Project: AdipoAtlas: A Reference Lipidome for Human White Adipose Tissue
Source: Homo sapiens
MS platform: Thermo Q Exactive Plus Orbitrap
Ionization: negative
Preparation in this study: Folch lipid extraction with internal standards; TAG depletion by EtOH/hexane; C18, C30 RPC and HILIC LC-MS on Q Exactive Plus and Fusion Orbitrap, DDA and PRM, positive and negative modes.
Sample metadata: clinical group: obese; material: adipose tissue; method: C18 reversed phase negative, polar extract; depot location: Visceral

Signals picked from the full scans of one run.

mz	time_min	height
308.864	1.35	4.3e4
472.833	1.36	6.7e4
265.875	1.36	4.7e4
141.092	1.36	9.1e4
312.990	1.36	7.0e4
305.118	1.36	5.5e4
148.919	1.36	4.9e4
174.121	1.36	4.7e4
160.976	1.36	4.1e4
165.979	1.37	2.1e5
162.025	1.37	1.8e5
263.877	1.37	7.5e4
304.958	1.38	1.2e5
448.307	1.38	4.2e4
300.963	1.39	7.9e5
102.949	1.39	4.2e5
152.035	1.39	2.2e5
267.002	1.39	2.0e5
353.160	1.39	1.7e5
199.134	1.39	1.7e5
310.992	1.39	1.6e5
336.859	1.39	1.1e5
159.887	1.39	6.3e4
464.301	1.44	2.2e5
143.939	1.44	5.2e4
171.103	1.45	3.8e5
329.233	1.45	8.8e4
187.929	1.45	6.4e4
223.902	1.45	4.4e4
187.134	1.46	1.3e5
338.859	1.46	5.9e4
334.969	1.46	5.7e4
237.070	1.47	3.9e5
217.144	1.48	7.8e4
280.192	1.49	1.3e5
229.874	1.49	8.6e4
249.153	1.50	4.7e4
288.936	1.51	4.3e4
213.873	1.52	5.7e4
166.051	1.53	8.3e4
